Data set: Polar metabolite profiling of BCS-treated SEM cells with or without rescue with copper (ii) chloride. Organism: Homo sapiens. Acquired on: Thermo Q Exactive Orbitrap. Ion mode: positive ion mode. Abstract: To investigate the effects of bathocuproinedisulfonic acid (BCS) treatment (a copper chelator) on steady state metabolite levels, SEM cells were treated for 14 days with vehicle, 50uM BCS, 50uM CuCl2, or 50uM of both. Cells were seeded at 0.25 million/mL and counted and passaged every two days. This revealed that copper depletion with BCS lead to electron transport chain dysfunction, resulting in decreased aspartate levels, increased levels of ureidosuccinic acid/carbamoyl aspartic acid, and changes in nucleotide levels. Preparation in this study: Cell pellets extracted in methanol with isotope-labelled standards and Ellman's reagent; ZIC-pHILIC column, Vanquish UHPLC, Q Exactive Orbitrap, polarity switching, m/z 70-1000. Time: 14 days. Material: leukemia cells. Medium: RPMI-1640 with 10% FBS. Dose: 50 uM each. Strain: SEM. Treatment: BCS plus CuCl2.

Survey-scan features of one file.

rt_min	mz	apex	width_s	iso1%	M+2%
8.79	445.176	8.7e4	33	-	-
8.79	233.174	8.7e4	40	-	-
8.79	114.066	8.5e4	12	-	-
8.79	250.051	8.1e4	10	-	-
8.81	133.074	4.3e5	10	-	-
8.81	432.142	4.2e5	10	-	-
8.81	135.095	3.2e5	10	-	-
8.81	565.996	3.0e5	13	-	-
8.81	98.984	2.7e5	12	-	-
8.81	676.056	2.2e5	6	-	-
8.81	190.050	1.7e5	65	-	-
8.81	454.124	1.6e5	7	-	-
8.81	260.135	1.5e5	9	-	-
8.81	173.165	1.2e5	22	-	-
8.81	536.165	1.2e5	68	-	-
8.81	116.107	1.1e5	43	-	-
8.81	214.180	1.1e5	43	-	-
8.81	244.092	8.5e4	12	-	-
8.81	339.025	8.1e4	18	-	-
8.81	267.084	7.3e4	40	-	-
8.81	81.045	6.6e4	16	-	-
8.84	164.092	3.6e5	13	-	-
8.84	515.212	2.8e5	9	-	-
8.84	256.108	1.5e5	13	-	-
8.84	316.162	1.3e5	9	-	-
8.84	198.040	1.3e5	9	-	-
8.84	183.101	1.1e5	46	-	-
8.84	386.161	9.5e4	49	-	-
8.84	412.388	8.7e4	13	-	-
8.84	283.109	8.2e4	7	-	-
8.84	249.185	7.5e4	47	-	-
8.84	391.062	6.6e4	7	-	-
8.86	296.065	4.3e5	10	-	-
8.86	284.106	4.3e5	10	-	-
8.86	213.160	1.6e5	41	-	-
8.86	287.075	1.2e5	13	-	-
8.86	221.018	1.1e5	6	-	-
8.86	395.014	8.2e4	12	-	-
8.89	362.083	7.0e5	10	-	-
8.89	91.058	2.6e5	15	-	-
8.89	688.107	1.1e5	7	-	-
8.89	440.060	9.8e4	7	-	-
8.89	112.076	9.8e4	64	-	-
8.89	120.044	9.5e4	13	-	-
8.89	213.123	9.3e4	37	-	-
8.89	273.071	8.1e4	13	-	-
8.91	294.108	3.2e5	10	-	-
8.91	345.055	3.1e5	13	-	-
8.91	175.072	2.5e5	12	-	-
8.91	345.075	2.4e5	19	-	-
8.91	361.086	1.5e5	10	-	-
8.91	414.063	1.4e5	9	-	-
8.91	499.215	1.3e5	9	-	-
8.91	168.123	1.2e5	37	-	-
8.91	121.028	1.0e5	43	-	-
8.91	151.112	9.5e4	43	-	-
8.91	367.037	9.0e4	7	-	-
8.91	357.078	8.8e4	6	-	-
8.91	177.054	8.4e4	10	-	-
8.91	169.086	8.0e4	45	-	-
8.94	666.129	8.6e5	12	26	-
8.94	147.076	5.8e5	4	-	-
8.94	137.071	2.9e5	28	-	-
8.94	313.175	8.9e4	10	-	-
8.94	163.978	8.6e4	12	-	-
8.94	543.976	8.6e4	13	-	-
8.94	581.007	7.3e4	12	-	-
8.96	275.087	4.2e5	15	-	-
8.96	230.113	3.1e5	13	-	-
8.96	186.087	2.0e5	13	-	-
8.96	127.020	1.5e5	12	-	-
8.96	243.097	1.2e5	45	-	-
8.96	302.133	1.1e5	12	-	-
8.96	119.045	6.3e4	12	-	-
8.99	251.036	8.4e5	10	-	-
8.99	248.035	8.3e5	7	-	-
8.99	173.056	6.2e5	10	-	-
8.99	398.031	4.4e5	10	-	-
8.99	773.069	4.3e5	7	25	36
8.99	405.207	3.8e5	10	-	-
8.99	167.048	2.9e5	10	-	-
8.99	461.357	1.9e5	46	-	-
8.99	108.011	1.9e5	13	-	-
8.99	376.050	1.6e5	7	-	-
8.99	194.052	1.6e5	16	-	-
8.99	72.081	1.5e5	16	-	-
8.99	236.076	1.3e5	13	-	-
8.99	539.021	9.3e4	10	-	-
8.99	253.032	8.5e4	6	-	-
8.99	484.105	8.3e4	9	-	-
8.99	268.102	6.8e4	9	-	-
8.99	326.011	6.4e4	6	-	-
9.01	148.004	8.6e5	12	-	-
9.01	88.112	5.5e5	15	-	-
9.01	523.047	4.8e5	9	-	-
9.01	339.106	3.5e5	6	-	-
9.01	501.065	3.0e5	7	-	-
9.01	291.082	2.7e5	12	-	-
9.01	143.048	1.8e5	13	-	-
9.01	273.018	1.6e5	9	-	-
9.01	212.103	1.5e5	13	-	-
9.01	89.060	1.2e5	604	-	-
9.01	381.145	9.8e4	10	-	-
9.01	795.051	9.1e4	6	-	-
9.01	182.052	8.2e4	9	-	-
9.01	723.508	6.5e4	7	-	-
9.04	228.111	7.1e5	10	-	-
9.04	110.027	2.4e5	12	-	-
9.04	420.013	1.4e5	10	-	-
9.04	302.243	1.3e5	50	-	-
9.04	145.985	7.1e4	18	-	-
9.04	361.050	6.4e4	13	-	-
9.06	177.160	4.9e5	59	-	-
9.06	312.092	3.2e5	28	-	-
9.06	192.039	1.7e5	16	-	-
9.06	396.197	1.1e5	68	-	-
9.06	477.367	1.1e5	21	-	-
9.09	438.219	1.4e5	68	-	-
9.09	141.051	1.3e5	42	-	-
9.09	237.196	1.3e5	73	-	-
9.09	215.074	9.6e4	36	-	-
9.09	328.010	9.0e4	27	-	-
9.09	347.070	7.3e4	12	-	-
9.09	198.185	7.3e4	39	-	-
9.11	147.084	4.5e5	15	-	-
9.11	316.125	2.7e5	10	-	-
9.11	173.044	2.5e5	12	-	-
9.11	413.021	1.3e5	48	-	-
9.11	250.111	1.3e5	47	-	-
9.11	241.154	1.3e5	36	-	-
9.11	123.117	9.0e4	33	-	-
9.11	185.117	7.9e4	10	-	-
9.11	156.990	7.2e4	15	-	-
9.14	151.048	6.5e5	12	-	-
9.14	178.159	2.5e5	169	-	-
9.14	316.054	1.9e5	10	-	-
9.14	158.165	1.4e5	45	-	-
9.14	112.039	1.3e5	28	-	-
9.14	175.090	1.3e5	76	-	-
9.14	200.164	1.2e5	28	-	-
9.14	209.077	1.1e5	9	-	-
9.14	316.176	1.1e5	34	-	-
9.14	370.050	1.0e5	6	-	-
9.14	270.116	1.0e5	65	-	-
9.14	207.014	9.6e4	7	-	-
9.14	282.115	9.4e4	15	-	-
9.14	522.250	7.0e4	28	-	-
9.14	312.126	6.4e4	28	-	-
9.16	131.047	8.2e5	13	-	-
9.16	293.145	7.9e5	10	-	-
9.16	191.040	5.1e5	10	-	-
9.16	185.032	4.7e5	12	-	-
9.16	358.163	3.9e5	13	-	-
9.16	130.772	2.3e5	9	-	-
9.16	129.333	2.1e5	9	-	-
9.16	315.127	2.0e5	9	-	-
9.16	147.946	2.0e5	10	-	-
9.16	518.256	2.0e5	21	-	-
9.16	95.102	1.9e5	15	-	-
9.16	315.114	1.7e5	7	-	-
9.16	449.336	1.6e5	52	-	-
9.16	367.092	1.4e5	24	-	-
9.16	435.218	1.4e5	37	-	-
9.16	290.268	1.3e5	73	-	-
9.16	120.056	1.2e5	76	-	-
9.16	218.113	1.1e5	31	-	-
9.16	211.096	1.0e5	39	-	-
9.16	226.159	9.6e4	24	-	-
9.16	94.064	9.1e4	10	-	-
9.16	141.091	8.9e4	34	-	-
9.16	286.248	8.5e4	36	-	-
9.16	681.476	7.6e4	31	-	-
9.16	287.221	7.3e4	13	-	-
9.16	107.070	7.0e4	16	-	-
9.19	332.561	6.3e5	12	36	-
9.19	152.032	5.3e5	12	-	-
9.19	225.054	3.2e5	16	-	-
9.19	83.060	3.2e5	114	-	-
9.19	130.042	3.0e5	15	-	-
9.19	130.059	2.4e5	15	-	-
9.19	123.100	2.2e5	142	-	-
9.19	85.052	1.9e5	12	-	-
9.19	186.124	1.3e5	68	-	-
9.19	73.788	1.1e5	10	-	-
9.19	175.123	1.0e5	22	-	-
9.19	428.035	1.0e5	10	-	-
9.19	441.269	1.0e5	65	-	-
9.19	85.028	1.0e5	9	-	-
9.19	210.072	9.9e4	10	-	-
9.19	210.100	9.2e4	27	-	-
9.21	342.102	8.5e5	15	-	-
9.21	136.062	4.8e5	13	-	-
9.21	131.055	3.8e5	15	-	-
9.21	542.068	2.1e5	10	-	-
9.21	130.061	1.7e5	13	-	-
9.21	377.201	1.5e5	12	-	-
9.21	228.098	1.0e5	15	-	-
9.21	235.154	9.8e4	19	-	-
9.21	152.128	8.0e4	19	-	-
9.21	183.077	7.6e4	40	-	-
9.21	388.340	7.1e4	19	-	-
9.23	686.092	6.6e5	12	31	-
9.23	123.055	6.4e5	13	-	-
9.23	220.081	3.6e5	12	-	-
9.23	73.790	3.2e5	12	-	-
9.23	193.143	1.7e5	79	-	-
9.23	724.078	1.3e5	10	-	-
9.23	173.092	1.1e5	12	-	-
9.23	266.063	9.6e4	27	-	-
9.23	152.016	8.4e4	19	-	-
9.23	219.174	8.1e4	24	-	-
9.23	73.901	7.7e4	9	-	-
9.23	155.081	7.0e4	30	-	-
9.26	809.516	1.4e5	15	-	-
9.28	105.110	6.3e5	21	-	-
9.28	235.634	3.0e5	7	-	-
9.28	190.119	2.8e5	10	-	-
9.28	231.097	2.3e5	24	-	-
9.28	389.177	2.1e5	9	-	-
9.28	133.055	1.6e5	15	-	-
9.28	176.092	1.2e5	36	-	-
9.28	259.092	1.1e5	10	-	-
9.28	228.232	9.3e4	71	-	-
9.28	81.045	8.6e4	12	-	-
9.28	470.260	8.6e4	7	-	-
9.28	194.102	8.4e4	9	-	-
9.28	89.071	8.4e4	25	-	-
9.28	301.113	7.8e4	7	-	-
9.31	285.069	4.6e5	10	-	-
9.31	188.103	2.9e5	28	-	-
9.31	247.093	2.8e5	10	-	-
9.31	272.171	2.2e5	31	-	-
9.31	347.057	1.8e5	19	-	-
9.31	457.129	1.1e5	10	-	-
9.31	279.093	8.9e4	12	-	-
9.31	196.057	6.7e4	9	-	-
9.33	177.025	6.1e5	13	-	-
9.33	74.023	2.5e5	13	-	-
9.33	287.083	1.9e5	9	-	-
9.33	211.038	1.9e5	10	-	-
9.33	144.077	1.4e5	28	-	-
9.33	309.065	1.2e5	12	-	-
9.33	192.998	1.0e5	7	-	-
9.33	145.134	8.1e4	10	-	-
9.33	159.157	7.4e4	12	-	-
9.36	191.066	3.5e5	15	-	-
9.36	171.017	2.6e5	13	-	-
9.36	134.058	2.1e5	13	-	-
9.36	147.091	1.3e5	16	-	-
9.36	157.061	1.1e5	16	-	-
9.36	428.020	9.9e4	13	-	-
9.36	355.003	7.0e4	7	-	-
9.36	192.087	6.4e4	7	-	-
9.38	233.076	4.1e5	16	-	-
9.38	347.071	3.7e5	19	-	-
9.38	361.171	2.3e5	10	-	-
9.38	133.065	1.8e5	9	-	-
9.38	473.118	1.5e5	10	-	-
9.38	369.052	1.4e5	15	-	-
9.38	173.165	1.0e5	13	-	-
9.38	311.179	7.7e4	40	-	-
9.38	345.126	6.9e4	10	-	-
9.38	159.113	6.9e4	16	-	-
9.38	173.056	6.3e4	10	-	-
9.41	164.055	6.1e5	15	-	-
9.41	247.045	1.1e5	7	-	-
9.41	303.081	8.4e4	10	-	-
9.41	723.508	7.9e4	16	-	-
9.41	457.157	7.3e4	10	-	-
9.41	256.045	7.3e4	7	-	-
9.41	141.066	7.2e4	19	-	-
9.43	212.053	4.2e5	9	-	-
9.43	172.060	2.5e5	16	-	-
9.43	199.071	1.6e5	18	-	-
9.43	146.045	1.5e5	15	-	-
9.43	263.074	1.1e5	12	-	-
9.43	255.058	1.1e5	7	-	-
9.43	323.144	1.0e5	13	-	-
9.43	134.045	9.7e4	9	-	-
9.43	506.256	9.5e4	18	-	-
9.43	238.091	9.3e4	21	-	-
9.43	208.081	7.7e4	16	-	-
9.43	247.087	6.8e4	9	-	-
9.46	101.060	4.5e5	13	-	-
9.46	245.077	4.1e5	21	-	-
9.46	304.113	1.4e5	7	-	-
9.46	153.066	1.0e5	42	-	-
9.46	419.187	8.7e4	7	-	-
9.46	143.107	6.7e4	19	-	-
9.48	355.067	7.6e5	31	-	-
9.48	559.020	1.5e5	10	-	-
9.48	326.095	8.5e4	7	-	-
9.48	377.048	8.0e4	10	-	-
9.48	97.991	7.9e4	24	-	-
9.48	330.008	7.4e4	22	-	-
9.51	537.041	6.1e5	16	-	-
9.51	234.077	5.5e5	25	-	-
9.51	227.114	3.9e5	10	-	-
9.51	162.076	3.5e5	30	-	-
9.51	666.129	3.3e5	12	26	-
9.51	100.076	2.4e5	15	-	-
9.51	227.148	1.3e5	10	-	-
9.51	115.095	1.3e5	21	-	-
9.51	329.192	1.0e5	7	-	-
9.51	280.162	1.0e5	47	-	-
9.53	226.038	5.0e5	13	-	-
9.53	267.097	4.4e5	10	-	-
9.53	365.104	2.3e5	12	-	-
9.53	244.165	2.3e5	24	-	-
9.53	371.040	2.2e5	18	-	-
9.53	250.051	2.0e5	18	-	-
9.53	339.063	2.0e5	9	-	-
9.53	119.090	2.0e5	13	-	-
9.53	274.103	1.8e5	19	-	-
9.53	391.181	1.8e5	6	-	-
9.53	79.021	1.5e5	27	-	-
9.53	85.052	1.5e5	6	-	-
9.56	317.081	7.8e5	9	-	-
9.56	252.107	7.4e5	10	-	-
9.56	192.024	7.3e5	10	-	-
9.56	295.112	5.0e5	9	-	-
9.56	85.028	4.4e5	10	-	-
9.56	153.071	3.9e5	13	-	-
9.56	147.189	2.9e5	9	-	-
9.56	148.939	2.8e5	7	-	-
9.56	172.152	2.5e5	105	-	-
9.56	120.044	2.4e5	10	-	-
9.56	79.043	2.4e5	12	-	-
9.56	80.049	1.7e5	13	-	-
9.56	232.081	1.6e5	12	-	-
9.56	254.108	1.3e5	79	-	-
9.56	810.500	1.3e5	9	-	-
9.56	319.079	1.2e5	9	-	-
9.56	294.115	1.2e5	24	-	-
9.56	180.087	9.8e4	10	-	-
9.56	211.056	9.8e4	7	-	-
9.56	264.071	8.9e4	10	-	-
9.56	75.031	8.8e4	6	-	-
9.58	351.032	3.3e5	9	-	-
9.58	198.053	3.0e5	9	-	-
9.58	359.147	1.9e5	9	-	-
9.58	150.076	1.8e5	10	-	-
9.58	333.059	1.8e5	7	-	-
9.58	370.002	1.6e5	7	-	-
9.58	87.104	1.5e5	25	-	-
9.58	123.080	1.3e5	19	-	-
9.58	156.102	1.3e5	16	-	-
9.58	490.176	1.1e5	10	-	-
9.58	234.149	1.0e5	76	-	-
9.58	103.955	9.3e4	52	-	-
9.58	293.195	8.7e4	27	-	-
9.61	148.070	4.2e5	10	-	-
9.61	219.098	3.6e5	7	-	-
9.61	98.983	3.3e5	4	-	-
9.61	89.055	2.6e5	12	-	-
9.61	107.065	2.2e5	10	-	-
9.61	130.058	2.1e5	9	-	-
9.61	333.175	1.9e5	7	-	-
9.61	168.138	1.8e5	22	-	-
9.61	232.093	1.6e5	9	-	-
9.61	205.086	1.6e5	79	-	-
9.61	399.249	1.4e5	155	-	-
9.63	353.107	4.8e5	7	-	-
9.63	421.110	3.7e5	7	-	-
9.63	129.139	2.7e5	22	-	-
9.63	194.085	2.0e5	34	-	-
9.63	71.072	1.6e5	6	-	-
9.63	84.042	1.5e5	10	-	-
9.63	107.070	1.1e5	19	-	-
9.66	399.128	8.7e5	6	-	-
9.66	86.096	6.7e5	6	-	-
9.66	297.587	2.6e5	12	-	-
9.66	102.091	9.9e4	16	-	-
9.68	339.106	6.2e5	15	-	-
9.68	149.117	1.7e5	24	-	-
9.68	139.112	1.5e5	19	-	-
9.71	182.866	5.8e5	21	-	-
9.71	185.292	5.7e5	21	-	-
9.71	71.073	4.4e5	7	-	-
9.71	371.131	3.0e5	4	-	-
9.71	128.107	1.4e5	16	-	-
9.71	950.813	1.3e5	16	-	-
9.73	592.159	3.6e5	6	-	-
9.73	187.080	3.5e5	16	-	-
9.73	578.225	3.5e5	6	-	-
9.73	90.091	3.4e5	55	-	-
9.73	136.060	3.2e5	7	-	-
9.73	449.087	3.0e5	12	-	-
9.73	80.973	2.9e5	12	-	-
9.73	91.783	2.6e5	10	-	-
9.73	366.022	2.4e5	13	-	-
9.73	176.055	2.2e5	12	-	-
9.73	167.034	1.2e5	105	-	-
9.76	104.107	7.2e5	13	-	-
9.76	572.184	4.7e5	9	-	-
9.76	487.071	2.4e5	13	-	-
9.76	310.110	2.3e5	30	-	-
9.76	405.093	2.3e5	10	-	-
9.76	122.071	1.9e5	28	-	-
9.76	393.289	1.6e5	64	-	-
